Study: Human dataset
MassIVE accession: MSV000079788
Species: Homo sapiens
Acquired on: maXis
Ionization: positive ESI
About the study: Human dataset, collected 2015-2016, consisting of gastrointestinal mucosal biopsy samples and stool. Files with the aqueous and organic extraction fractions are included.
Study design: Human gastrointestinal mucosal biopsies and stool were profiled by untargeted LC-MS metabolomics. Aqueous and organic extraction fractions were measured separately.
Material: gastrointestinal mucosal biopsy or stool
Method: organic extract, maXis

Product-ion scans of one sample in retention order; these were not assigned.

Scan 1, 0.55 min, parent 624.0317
          Peak m/z  RelativeIntensity
=====================================
          624.0303                  2
          622.0285                100
          558.0133                  4
          540.0038                 11
          477.9878                  5
          475.9922                  3
          455.9858                  3
          393.9688                  3
          331.9524                  2

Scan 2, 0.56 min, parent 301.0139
          Peak m/z  RelativeIntensity
=====================================
          261.1183                  2
          223.0545                 21
          222.0599                 11
          221.0573                 60
          220.0471                  2
          219.0421                 11
          206.0275                  6
          205.0318                  5
          204.0299                 21
          187.0916                 18
          186.0889                100
          185.0805                 62
          184.0769                  5
          170.0691                  5
          169.0613                 10
          168.0558                  3
          159.0781                  8
          158.0687                  2
          154.0496                  2
          147.1166                  3
          144.0095                  2
          130.0897                  2
          118.0214                  2
          110.0699                  4
          109.0708                  5
          108.0663                 29
          107.0589                 15
          105.0469                  2

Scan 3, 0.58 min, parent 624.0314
          Peak m/z  RelativeIntensity
=====================================
          624.0312                  2
          622.0283                100
          558.0141                  4
          540.0042                 12
          477.9875                  4
          475.9920                  2
          455.9854                  2
          413.9754                  2
          393.9680                  2

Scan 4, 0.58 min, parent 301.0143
          Peak m/z  RelativeIntensity
=====================================
          257.1408                  2
          224.0620                  2
          223.0544                 21
          222.0604                  7
          221.0580                 57
          220.7615                  2
          220.0431                  3
          219.0420                  9
          207.0326                  2
          206.0284                 11
          205.1663                  3
          205.0331                  3
          204.1331                  7
          204.0299                 19
          202.8694                  2
          187.0917                 15
          186.0883                100
          185.0811                 61
          171.0692                  3
          170.0667                  3
          169.0621                  8
          168.0577                  5
          162.0937                  3
          160.0858                  3
          159.0767                  6
          158.0694                  4
          157.0717                  2
          134.0681                  3
          130.0637                  2
          129.1009                  3
          109.0690                  5
          108.0666                 33
          107.0592                  7
          105.0435                  2

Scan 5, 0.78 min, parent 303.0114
          Peak m/z  RelativeIntensity
=====================================
          273.0419                  4
          224.0561                  3
          223.0555                 27
          222.0575                 14
          221.0569                 63
          220.1328                  3
          220.0412                  5
          219.0412                  9
          207.0287                  5
          206.0281                  9
          205.0341                  8
          204.0315                 11
          199.1548                  3
          187.1608                  2
          187.0909                 21
          186.0883                100
          185.0804                 71
          184.0724                  3
          177.0146                  2
          170.0696                  6
          169.0607                 11
          168.0559                  9
          167.1073                  3
          160.0813                  3
          159.0781                  5
          158.0676                  9
          146.0703                  5
          143.0592                  4
          141.0415                  3
          132.0640                  2
          119.0059                  3
          109.0645                  3
          108.0669                 29
          107.0597                 13
          104.0629                  3
           96.9946                  3

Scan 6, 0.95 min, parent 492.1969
          Peak m/z  RelativeIntensity
=====================================
          470.2976                  3
          398.1280                  3
          397.1239                 22
          380.8441                  3
          380.1678                  3
          380.1197                  5
          379.1133                 50
          304.1408                 11
          303.1376                 43
          303.0564                  6
          302.1455                  6
          302.0513                 30
          301.1412                 17
          301.0719                  3
          286.1281                 10
          285.1272                 83
          284.1358                 12
          284.0420                 43
          283.9956                  4
          283.1309                 34
          266.1275                  5
          266.0301                 32
          265.9867                  4
          265.1232                 17
          260.2644                  3
          208.0652                 24
          191.0608                 11
          190.0930                  4
          190.0540                 76
          188.0574                 10
          173.0502                  7
          172.0436                100
          171.9185                  4
          170.0477                 13
          152.0359                 10
           90.1277                  3

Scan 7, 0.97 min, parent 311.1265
          Peak m/z  RelativeIntensity
=====================================
          300.0988                  7
          299.1026                 24
          298.0908                  6
          297.1084                 10
          287.1473                  6
          283.1061                 10
          281.0924                 22
          246.8389                  6
          234.0634                 20
          217.0540                  9
          216.0533                 63
          206.0964                  6
          206.0709                  9
          205.0419                  6
          204.0275                  9
          199.9968                  6
          199.0451                  8
          198.0921                 17
          198.0426                100
          194.2290                  6
          188.0616                 15
          188.0322                  6
          170.0462                 46
          159.0596                 19
          153.0405                  8
          152.0698                  8
          152.0356                 57
          151.0738                  7
          147.1706                  7
          136.9209                  7
          128.0539                  7
          120.0797                  6
          114.0904                 20
          111.9849                  7
          103.0556                  6
           96.0787                  7

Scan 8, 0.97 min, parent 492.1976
          Peak m/z  RelativeIntensity
=====================================
          398.1270                  7
          397.1231                 26
          383.1014                  6
          380.1157                 11
          379.1127                 57
          304.1408                  5
          303.1381                 60
          303.0517                  5
          302.0493                 37
          301.1412                 15
          286.1301                 12
          285.1265                 84
          285.0483                  6
          284.1323                 13
          284.0403                 53
          283.9931                  4
          283.1318                 53
          267.0286                  6
          266.1250                  5
          266.0297                 33
          265.9847                  4
          265.1222                 31
          226.0754                  5
          209.0647                  5
          208.0631                 38
          206.0699                  4
          194.0822                  4
          192.0439                  5
          191.0538                  5
          190.0536                 71
          188.0596                 11
          173.0472                  6
          172.0430                100
          152.0371                 13
          142.0766                  4
          136.0711                  6

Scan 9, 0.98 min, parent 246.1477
          Peak m/z  RelativeIntensity
=====================================
          211.0620                  4
          206.0714                  7
          203.0252                  4
          199.1140                 10
          198.0429                  5
          190.1040                 10
          189.0546                  5
          188.0582                 21
          171.0520                  6
          170.0477                 47
          168.0350                  4
          163.1127                  4
          162.0747                  4
          160.0790                 19
          156.0818                  4
          154.0817                  4
          153.0716                  5
          153.0403                  5
          152.0740                  7
          152.0377                 46
          151.1049                  5
          151.0737                100
          150.9785                  4
          150.8174                  4
          150.0202                  6
          144.0564                  4
          142.0694                 31
          141.1021                  5
          136.0720                 76
          136.0201                  4
          133.0627                 25
          114.0897                 13
          110.8812                  4
           96.0791                 10

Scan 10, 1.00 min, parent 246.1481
          Peak m/z  RelativeIntensity
=====================================
          233.8995                  6
          206.0638                 12
          205.9644                  4
          205.0468                  5
          204.9273                  5
          188.0580                 58
          187.9995                  8
          179.9252                  5
          171.0522                 13
          170.0468                 57
          161.0755                  5
          160.0782                 24
          156.0545                  5
          154.0809                  8
          153.0466                  5
          152.0760                 10
          152.0653                  6
          152.0367                 45
          151.0737                100
          150.0215                  6
          142.9281                  5
          142.0678                 48
          139.0049                  5
          138.9733                  5
          137.9838                  6
          136.0721                 92
          134.0705                  5
          133.0628                 29
          124.0901                  5
          124.0063                  5
          114.0899                 23
          111.0110                  5
          107.0508                  5
          105.0671                  4
           97.9878                  5
           96.0792                  9

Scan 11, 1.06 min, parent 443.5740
          Peak m/z  RelativeIntensity
=====================================
          366.0673                 13
          354.0244                 15
          336.0280                 22
          332.1167                 17
          328.1081                 30
          318.1957                 14
          301.1080                 41
          300.8998                 13
          300.1063                100
          299.1048                 53
          289.0944                 13
          285.0905                 20
          284.0956                 14
          283.0960                 19
          282.0938                 41
          281.0939                 63
          257.2781                 13
          233.0424                 29
          232.0242                 34
          216.0186                 22
          215.0222                 27
          214.0161                 66
          210.9005                 13
          208.0789                 15
          206.0358                 15
          190.0510                 21
          190.0179                 14
          189.0386                 14
          188.0338                 21
          172.0424                 29
          171.0325                 27
          170.0258                 43
          159.9222                 12
          152.0408                 15
          142.0158                 20
           64.9145                 15

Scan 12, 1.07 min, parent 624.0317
          Peak m/z  RelativeIntensity
=====================================
          624.0317                  2
          622.0289                100
          558.0155                  4
          540.0043                 12
          477.9886                  6
          475.9922                  3
          455.9857                  2
          415.9725                  2
          393.9685                  4

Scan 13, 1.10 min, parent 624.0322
          Peak m/z  RelativeIntensity
=====================================
          624.0317                  2
          622.0283                100
          558.0149                  4
          540.0044                 12
          477.9879                  5
          475.9915                  3
          455.9850                  3
          415.9710                  2
          413.9750                  2
          393.9686                  4

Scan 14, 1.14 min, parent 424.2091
          Peak m/z  RelativeIntensity
=====================================
          329.1354                  3
          312.1305                  4
          311.1257                 23
          283.1324                  2
          235.0643                  2
          234.0638                 20
          217.0574                  6
          216.0533                 76
          200.0460                  2
          199.0456                  9
          198.0429                100
          188.0596                  3
          170.0483                  5
          152.0366                  5

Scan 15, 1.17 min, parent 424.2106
          Peak m/z  RelativeIntensity
=====================================
          329.1371                  5
          312.1335                  2
          311.1273                 18
          234.0643                 16
          217.0559                  7
          216.0534                 72
          199.0467                 10
          198.0426                100
          188.0572                  4
          170.0469                  6
          152.0364                  5

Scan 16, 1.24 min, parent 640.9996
          Peak m/z  RelativeIntensity
=====================================
          603.0203                 21
          602.1112                 18
          602.0162                100
          582.0140                 17
          580.0177                 15
          555.0583                 15
          529.1836                 14
          518.0057                 19
          501.9917                 13
          480.9114                 14
          474.9146                 14
          455.9884                 13
          435.9845                 13
          435.1424                 13
          402.9853                 14
          389.0655                 19
          369.1810                 14
          348.8223                 13
          332.9394                 13
          332.0985                 13
          330.9728                 14
          329.1708                 13
          328.0033                 18
          317.0690                 17
          309.9560                 13
          307.9888                 15
          299.0921                 14
          279.9743                 12
          268.1448                 15
          267.9365                 13
          229.9670                 23
          198.0429                 22
          182.0458                 12
          168.0029                 17
          152.0527                 16
          134.0060                 13

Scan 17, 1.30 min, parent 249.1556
          Peak m/z  RelativeIntensity
=====================================
          234.1548                  8
          225.1752                  9
          225.0947                  7
          207.0433                  7
          192.0824                 11
          189.0229                  9
          186.0368                 10
          185.9338                  8
          169.0118                  9
          166.0018                  8
          165.9122                 15
          152.0453                  8
          149.0576                 11
          148.0884                  7
          146.0586                  9
          145.0346                 10
          139.9402                  8
          139.0108                  9
          138.0515                  9
          137.8531                  8
          137.0756                 22
          136.0731                100
          133.9738                  7
          125.0886                  8
          124.9685                  8
          124.0835                  8
          121.9559                  9
          120.9766                  8
          115.9587                 15
          114.9599                  8
          114.9173                  7
          112.9504                  7
          108.0672                  9
          107.0590                  9
          104.9612                  9
           90.9012                  7

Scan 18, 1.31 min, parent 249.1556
          Peak m/z  RelativeIntensity
=====================================
          237.1299                  7
          233.1582                  5
          214.8679                  7
          214.0819                  6
          213.0738                  7
          206.0728                  6
          204.0319                  6
          199.8681                  9
          196.9310                  6
          192.9263                  9
          189.0830                  7
          186.0232                  8
          184.9863                  6
          184.9322                  7
          180.9050                  6
          178.9958                  6
          174.9710                  7
          170.0678                  7
          169.0583                  7
          168.0080                  9
          161.9951                  6
          161.1082                  6
          147.1103                  5
          143.9474                  6
          138.0772                  7
          137.0742                 12
          137.0467                  7
          136.0720                100
          135.9830                  9
          134.0520                  7
          120.9744                  8
          115.9574                 20
          114.0856                  7
          113.9604                  5
          106.0065                  9
           93.8972                  7

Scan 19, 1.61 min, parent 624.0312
          Peak m/z  RelativeIntensity
=====================================
          622.0284                100
          558.0137                  5
          540.0047                 12
          477.9880                  5
          475.9922                  3
          455.9861                  2
          413.9757                  2
          393.9695                  3

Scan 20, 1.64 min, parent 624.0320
          Peak m/z  RelativeIntensity
=====================================
          624.0314                  2
          622.0287                100
          558.0147                  4
          541.0059                  2
          540.0040                 12
          477.9876                  4
          475.9922                  3
          455.9853                  3
          393.9686                  3
          331.9525                  2

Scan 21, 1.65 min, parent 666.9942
          Peak m/z  RelativeIntensity
=====================================
          638.9884                  9
          623.0314                 33
          622.0275                100
          598.1724                 11
          596.8313                  9
          553.1354                  8
          549.1548                 10
          541.0055                  9
          539.9961                 30
          525.2358                 10
          516.7965                 13
          484.1428                  9
          476.9858                 13
          464.8622                  8
          443.0988                 10
          428.7391                  9
          415.9628                  9
          412.9060                 10
          397.0182                 12
          393.9742                 10
          391.8033                 10
          378.7873                  9
          377.8980                 10
          373.0602                  8
          351.9665                 12
          340.8457                 11
          336.9449                  8
          313.2017                 10
          285.1266                 11
          271.0464                  9
          236.9250                 10
          211.0419                  8
          209.0483                 11
          191.9558                  9
          152.0547                 12
          130.0842                 13

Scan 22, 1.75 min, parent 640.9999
          Peak m/z  RelativeIntensity
=====================================
          619.9609                 14
          605.8489                 11
          604.0350                  9
          603.0255                 11
          602.0176                100
          582.0276                 12
          562.9916                  9
          562.0328                 13
          542.0143                 12
          538.0063                 11
          518.0058                 12
          510.9116                  9
          500.0073                  8
          487.9333                  8
          477.9735                  8
          472.7771                  8
          458.0046                  8
          449.7762                  9
          405.0310                 10
          374.9399                 10
          373.9706                 10
          362.1301                  9
          355.3907                  9
          351.9403                  9
          349.0005                  8
          333.1389                 10
          329.0157                 13
          328.8499                  9
          319.1644                 10
          310.9998                  8
          281.0096                  9
          186.1182                  8
          136.0618                  9
          127.9887                  9
          127.9685                  9
           99.9972                 16

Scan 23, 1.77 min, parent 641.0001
          Peak m/z  RelativeIntensity
=====================================
          640.9948                 21
          622.0253                 20
          619.9677                 15
          603.0209                 16
          602.0220                100
          582.0220                 27
          569.0451                 13
          562.0013                 28
          551.9532                 15
          550.1427                 15
          541.9960                 15
          540.0016                 15
          519.0085                 12
          518.0102                 34
          514.5350                 12
          511.8871                 21
          477.9823                 20
          438.0624                 14
          437.1683                 13
          413.1201                 12
          408.4467                 15
          400.3600                 13
          396.9785                 15
          384.1761                 15
          375.2095                 16
          352.0187                 13
          335.1681                 15
          331.9537                 15
          319.1964                 15
          286.2488                 13
          269.9708                 12
          265.1133                 14
          262.0764                 15
          245.9372                 12
          197.0232                 12
          183.9550                 13

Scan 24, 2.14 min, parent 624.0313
          Peak m/z  RelativeIntensity
=====================================
          624.0311                  2
          622.0282                100
          558.0153                  5
          540.0045                 12
          477.9871                  5
          475.9908                  3
          455.9850                  2
          415.9701                  2
          393.9689                  3
          331.9526                  2

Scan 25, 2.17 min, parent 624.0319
          Peak m/z  RelativeIntensity
=====================================
          624.0306                  2
          622.0285                100
          558.0132                  4
          540.0045                 12
          477.9877                  5
          475.9918                  3
          455.9857                  3
          415.9706                  2
          393.9693                  3

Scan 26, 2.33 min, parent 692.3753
          Peak m/z  RelativeIntensity
=====================================
          602.0156                 39
          583.3516                 17
          540.0015                 40
          501.1460                 17
          500.4518                 17
          499.3005                 19
          479.2609                 35
          471.3324                 24
          431.1710                 17
          426.2391                 23
          414.1634                 22
          413.1621                 48
          408.2229                 52
          361.1378                 18
          360.1401                 40
          344.1289                 18
          343.1292                 22
          342.1283                100
          338.1793                 18
          325.1141                 19
          324.1166                 18
          298.1412                 23
          283.1721                 23
          270.1418                 20
          259.0927                 38
          241.0815                 37
          240.1319                 92
          222.1194                 22
          213.0834                 45
          195.0730                 33
          170.0977                 22
          169.0949                 65
          167.0811                 19
          141.0996                 40
          129.1004                 21
          102.0505                 20

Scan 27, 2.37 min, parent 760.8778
          Peak m/z  RelativeIntensity
=====================================
          614.3412                  7
          613.3380                 11
          612.3369                 29
          576.3149                  7
          550.2993                  7
          546.2967                 17
          545.7956                 27
          542.3028                 13
          541.2955                 31
          479.2587                  8
          444.2428                 20
          431.1750                 27
          426.7311                  9
          426.2320                  8
          414.1682                 12
          413.1642                 62
          408.2216                 14
          361.1426                  7
          360.1388                 34
          343.1307                 27
          342.1832                  7
          342.1269                100
          337.1876                 14
          332.1447                 13
          324.1165                  7
          316.1105                 13
          311.1673                 13
          283.1743                  7
          259.0903                 19
          241.0837                 15
          240.1323                 45
          213.0852                 18
          195.0755                 12
          169.0958                 35
          141.1011                 17
          102.0528                  7

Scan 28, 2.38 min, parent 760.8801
          Peak m/z  RelativeIntensity
=====================================
          683.3666                  7
          613.3362                 13
          612.3323                 29
          546.2986                 10
          545.7952                 15
          542.2956                  7
          541.2949                 22
          479.2575                 11
          444.2429                 27
          432.1769                  8
          431.1749                 20
          426.7379                 10
          426.2339                 11
          414.1654                 19
          413.1649                 65
          408.2211                 12
          360.1386                 28
          343.1309                 27
          342.1277                100
          337.1830                 19
          324.1192                  9
          316.1120                 11
          311.1681                 17
          276.1563                  7
          259.0918                 20
          258.1438                  8
          241.1338                 12
          241.0805                 26
          240.1334                 46
          214.0888                  8
          213.0847                 26
          195.0746                 10
          169.0961                 42
          141.1008                 10
          130.0470                  9
          102.0536                  8

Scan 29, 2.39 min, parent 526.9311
          Peak m/z  RelativeIntensity
=====================================
          524.2416                 17
          490.2332                 54
          444.2429                 18
          405.2072                 17
          372.6649                 18
          368.8413                 17
          354.1778                 20
          336.1163                 27
          297.1495                 30
          282.1784                 23
          280.1028                 27
          279.1380                 19
          279.0984                 22
          267.1201                 21
          266.0560                 18
          240.1289                 38
          233.1228                 20
          226.1200                 21
          221.0937                 19
          215.1391                 23
          193.0946                 20
          186.1228                 25
          185.1329                 28
          185.0885                 19
          181.0806                 20
          176.0719                 17
          169.8714                 20
          169.0974                 28
          157.1339                100
          143.0789                 18
          141.1020                 36
          137.0739                 18
          136.0753                 44
          130.0842                 21
          129.1032                 70
          115.0823                 19

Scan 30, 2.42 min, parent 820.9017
          Peak m/z  RelativeIntensity
=====================================
          741.4136                 12
          641.3669                  9
          640.3632                 32
          622.0352                  7
          606.8135                  6
          606.3231                 14
          605.8149                 12
          573.2686                  7
          571.2700                  7
          473.2771                 10
          472.2751                 19
          471.2307                  8
          470.2287                 10
          452.2107                 10
          431.1761                 10
          414.1675                 12
          413.1622                 43
          399.1855                 10
          360.1378                 23
          343.1281                 13
          342.1271                100
          327.1673                  9
          324.1147                 10
          316.1098                 16
          298.1415                 18
          276.1530                 13
          270.1418                  9
          259.0913                 18
          241.0798                 25
          231.0945                  6
          213.0831                 14
          199.0726                  8
          197.1339                  6
          169.0955                 12
          141.1031                  9
          130.0467                  9

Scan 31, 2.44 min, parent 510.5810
          Peak m/z  RelativeIntensity
=====================================
          493.2498                 13
          488.2807                 43
          436.2256                 13
          418.2490                 13
          417.2436                 22
          408.2296                 17
          394.1850                  9
          377.1914                 12
          366.1965                 11
          365.1907                 18
          338.1966                 11
          337.1944                 23
          304.1630                 22
          272.1205                 17
          269.1236                 25
          266.1223                 19
          258.1064                 18
          248.1125                 22
          227.0995                 11
          209.1030                 30
          201.0853                 34
          185.1289                 19
          181.1055                 28
          175.1177                 63
          173.0911                 21
          166.0571                 10
          158.0916                 12
          157.1326                 22
          155.0814                 13
          154.0584                 12
          137.0760                  9
          136.0742                100
          129.0647                 17
          119.0473                 11
          110.0705                 72
          102.0534                 18

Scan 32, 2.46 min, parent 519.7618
          Peak m/z  RelativeIntensity
=====================================
          431.7194                 11
          374.2351                 21
          361.1464                 20
          351.1693                 12
          295.1008                 11
          285.1219                 10
          276.1696                 26
          274.1181                 17
          272.1239                 10
          259.1370                 18
          246.1413                 16
          241.1302                 12
          240.1299                 13
          233.0928                 12
          232.0900                 25
          231.1472                 15
          216.0972                 39
          214.0811                 19
          199.0906                 16
          198.0858                 96
          187.0707                 12
          183.0752                 13
          170.0903                 19
          159.0757                 27
          157.0965                 12
          153.0650                 12
          145.0592                 22
          142.0673                 19
          141.0999                 10
          141.0645                 61
          136.0722                 12
          131.0805                 42
          129.1005                100
          129.0631                 13
          120.0790                 43
          113.0706                 28

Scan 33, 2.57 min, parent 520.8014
          Peak m/z  RelativeIntensity
=====================================
          508.2715                  9
          498.2912                 18
          492.7899                  8
          492.2927                  9
          474.3269                 10
          443.7657                 10
          443.2453                  7
          414.2029                 10
          413.2007                 57
          395.1904                 27
          385.2068                 16
          361.2442                 15
          330.1648                 43
          316.1523                  8
          298.1379                 17
          284.1598                 39
          266.1485                 13
          252.1336                 19
          248.1595                 36
          243.1340                 10
          230.1476                  9
          217.0813                 39
          215.1369                 10
          199.1819                  9
          198.1297                  9
          197.1258                 50
          189.0842                 13
          187.1073                  8
          169.1324                 66
          156.0839                 10
          155.0807                 94
          147.1112                 13
          130.0847                 11
          129.1016                 14
          128.0889                  8
          127.0853                100

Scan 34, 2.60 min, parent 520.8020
          Peak m/z  RelativeIntensity
=====================================
          510.2535                  7
          498.2906                 23
          492.2899                  7
          474.3284                 11
          414.2030                 18
          413.2016                 49
          396.1966                 12
          395.1906                 17
          385.2078                 11
          367.1983                  7
          361.2431                 18
          330.1638                 37
          316.1485                 14
          298.1382                 11
          284.1587                 24
          266.1466                 11
          252.1334                 14
          248.1595                 32
          243.1326                 10
          230.1482                  9
          217.0808                 54
          215.1378                 14
          199.1803                 18
          199.0730                  7
          197.1263                 43
          189.0864                 20
          187.1050                 11
          169.1325                 52
          169.0963                 10
          156.0826                  8
          155.0802                 68
          147.1113                 16
          130.0853                 13
          129.1003                 23
          128.0882                  7
          127.0859                100

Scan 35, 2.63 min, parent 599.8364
          Peak m/z  RelativeIntensity
=====================================
          526.2864                 35
          520.8038                 25
          510.2512                 24
          499.2834                 25
          498.2941                 53
          492.7920                 52
          492.2906                 87
          443.7653                 29
          413.2003                 92
          385.2072                 24
          381.2163                 25
          361.2444                 29
          330.2068                 25
          330.1653                 53
          313.1572                 31
          295.1410                 29
          284.1618                 35
          266.1465                 23
          252.1314                 33
          248.1588                100
          240.0966                 49
          229.1540                 28
          218.0839                 23
          217.0838                 33
          198.0837                 58
          197.1264                 37
          169.1330                 30
          159.0740                 38
          155.0810                 55
          147.1116                 30
          141.0677                 25
          136.0726                 29
          131.0815                 24
          130.0842                 35
          129.1003                 25
          127.0867                 89

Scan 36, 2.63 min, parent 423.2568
          Peak m/z  RelativeIntensity
=====================================
          331.2306                 36
          312.1900                 22
          311.1591                 20
          301.1998                 22
          295.1981                 35
          295.1451                 22
          285.9899                 23
          280.1221                 29
          273.1599                 35
          272.1569                 84
          260.1944                 42
          254.1513                 22
          253.1384                 23
          249.0362                 23
          242.1882                 24
          237.1270                 20
          235.1192                 23
          223.1516                 23
          202.0828                 21
          201.1219                 50
          181.0845                 21
          174.1283                 29
          173.1270                100
          169.0600                 27
          159.0898                 33
          157.1332                 29
          157.0945                 27
          156.0754                 44
          153.1037                 22
          147.1106                 69
          132.0778                 33
          130.0858                 40
          129.1014                 74
          120.0788                 58
          114.0525                 27
          110.0698                 41

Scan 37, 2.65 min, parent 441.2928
          Peak m/z  RelativeIntensity
=====================================
          412.2507                 14
          394.2408                 20
          357.2472                 12
          326.2448                 10
          313.1898                 11
          311.1542                 13
          299.1704                 26
          284.1948                 44
          281.1602                 19
          268.1644                 12
          254.1488                 12
          245.1660                 11
          244.1646                100
          242.1480                 12
          226.1571                 12
          225.1218                 11
          217.0772                 12
          211.1376                 13
          209.0819                 11
          208.1269                 12
          208.0944                 20
          200.1004                 31
          185.1674                 10
          183.1164                 10
          183.0738                 10
          182.0903                 25
          172.1070                 15
          171.1102                 50
          166.0896                 12
          155.0810                 23
          147.1108                 38
          143.1167                 40
          131.1153                 20
          130.0853                 17
          129.1010                 17
          110.0597                 10

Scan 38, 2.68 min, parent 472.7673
          Peak m/z  RelativeIntensity
=====================================
          429.2599                 43
          428.2594                100
          411.2305                 16
          401.2106                 15
          331.2076                 22
          288.1725                 20
          280.1741                 17
          276.1357                 20
          270.1007                 18
          259.1767                 25
          259.1115                 17
          255.1491                 21
          248.1388                 22
          245.1273                 26
          242.1496                 26
          232.1414                 28
          231.1107                 54
          217.1305                 32
          215.1164                 26
          201.1252                 21
          197.1264                 20
          175.1169                 35
          173.0916                 17
          172.1072                 15
          171.1124                 28
          170.1327                 16
          169.1326                 76
          159.0890                 19
          158.0932                 36
          143.1178                 40
          136.0712                 20
          131.1164                 26
          129.0631                 19
          120.0793                 16
          110.0715                 25
          101.0686                 30

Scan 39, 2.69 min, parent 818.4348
          Peak m/z  RelativeIntensity
=====================================
          613.3290                 19
          612.3312                 41
          603.3506                 16
          602.8468                 11
          593.3644                 14
          589.1592                 15
          497.7777                 14
          462.2669                 14
          445.2454                 14
          444.2413                 40
          431.1746                 48
          414.1672                 28
          413.1647                 50
          383.2239                 11
          361.1439                 13
          360.1366                 38
          343.1289                 19
          342.1276                100
          333.2008                 11
          332.1422                 15
          325.2303                 13
          324.1188                 21
          316.1124                 16
          315.1784                 13
          298.1406                 15
          294.1786                 17
          282.1822                 52
          242.0797                 11
          241.0832                 22
          231.0960                 14
          213.0871                 34
          211.1424                 29
          199.1067                 13
          183.1482                 21
          169.0936                 12
          141.0994                 12

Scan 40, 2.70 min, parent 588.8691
          Peak m/z  RelativeIntensity
=====================================
          558.0121                 11
          539.8378                 10
          539.3314                 20
          470.3271                 10
          424.2530                 10
          403.1213                 10
          341.1552                 15
          329.1539                  9
          313.1622                 15
          308.9942                 10
          307.0525                 12
          307.0018                 79
          287.0165                 28
          286.1470                 10
          286.0217                 26
          285.1255                 11
          285.0193                 58
          278.1581                 11
          260.1942                 18
          244.1637                 12
          215.1430                 10
          213.0785                 11
          211.1438                 14
          197.1279                 40
          183.1507                 10
          169.1318                 43
          158.0067                 10
          156.0099                100
          147.1120                 22
          130.0836                 11
          129.1002                 11
          116.0752                 12
          114.0581                 10
          110.0697                 23
          102.0532                 10
          101.0727                 12
